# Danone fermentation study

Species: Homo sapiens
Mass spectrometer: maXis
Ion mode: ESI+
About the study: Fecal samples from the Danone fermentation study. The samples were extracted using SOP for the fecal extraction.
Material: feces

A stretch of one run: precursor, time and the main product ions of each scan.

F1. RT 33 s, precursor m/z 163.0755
```
[163.076 100]
[105.035 58]
[147.011 13]
[122.056 13]
[143.097 10]
[138.982 8]
[120.080 6]
[150.013 6]
[86.036 6]
```

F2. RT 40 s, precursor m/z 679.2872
```
[365.137 100]
[337.104 58]
[366.134 18]
[338.101 8]
[365.079 8]
[351.011 7]
[546.457 6]
[338.139 6]
[229.036 6]
[365.057 5]
[105.031 5]
[412.180 5]
[443.892 5]
[367.135 5]
```

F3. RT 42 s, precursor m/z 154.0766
```
[154.075 100]
[105.039 35]
[114.043 16]
[134.060 14]
[125.054 8]
[136.077 8]
[149.961 8]
[111.043 7]
[87.028 7]
[109.028 6]
```

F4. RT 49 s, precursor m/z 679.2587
```
[365.137 100]
[337.100 37]
[366.135 28]
[338.102 7]
[402.125 6]
[339.109 5]
[607.080 5]
[434.939 4]
[367.134 4]
[661.626 4]
[366.273 4]
[433.953 4]
[391.091 4]
[215.022 4]
```

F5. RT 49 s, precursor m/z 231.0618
```
[105.037 100]
[218.074 68]
[172.966 44]
[207.012 44]
[231.058 43]
[144.990 39]
[205.038 39]
[106.040 38]
[143.002 36]
[113.058 35]
[177.011 32]
[187.033 31]
[170.093 29]
[217.057 29]
```

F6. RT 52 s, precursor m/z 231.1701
```
[105.034 100]
[205.034 53]
[231.174 53]
[181.978 51]
[226.048 44]
[168.068 42]
[221.037 40]
[132.099 33]
[220.113 33]
[130.121 32]
[213.078 32]
[177.000 29]
[209.067 29]
[97.101 27]
```

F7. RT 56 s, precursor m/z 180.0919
```
[171.086 100]
[180.092 56]
[144.064 12]
[127.049 9]
[125.098 7]
[159.073 7]
[153.060 7]
[157.050 6]
[97.095 6]
[132.082 6]
[118.046 5]
[145.069 5]
[177.050 5]
[151.077 5]
```

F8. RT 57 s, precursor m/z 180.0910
```
[171.085 100]
[180.093 90]
[143.106 8]
[144.064 7]
[125.101 7]
[105.033 6]
[124.047 6]
[143.123 5]
[109.040 4]
[165.077 4]
[146.058 4]
[157.987 4]
[162.178 4]
[118.046 4]
```

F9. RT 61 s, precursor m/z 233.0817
```
[233.078 100]
[105.034 10]
[205.036 6]
[171.036 5]
[162.050 5]
[85.002 4]
[225.067 4]
[185.013 4]
[167.081 3]
[215.022 3]
[140.987 3]
[153.050 3]
[179.001 3]
[173.010 2]
```

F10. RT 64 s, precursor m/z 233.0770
```
[233.080 100]
[105.033 15]
[106.037 9]
[215.025 7]
[197.011 6]
[213.012 5]
[209.149 5]
[99.067 4]
[125.095 4]
[160.920 4]
[197.077 3]
[141.025 3]
[218.062 3]
[164.079 3]
```

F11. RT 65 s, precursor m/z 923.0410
```
[789.989 100]
[677.976 48]
[565.961 40]
[247.940 30]
[321.927 24]
[791.004 20]
[657.967 19]
[341.940 18]
[678.966 18]
[229.922 18]
[319.933 17]
[413.938 15]
[232.924 15]
[175.991 14]
```

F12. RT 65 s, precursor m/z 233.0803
```
[233.079 100]
[209.063 11]
[105.036 7]
[217.006 5]
[118.077 5]
[191.066 5]
[113.061 4]
[209.087 4]
[163.032 4]
[197.005 4]
[191.017 3]
[151.061 3]
[154.941 3]
[173.998 3]
```
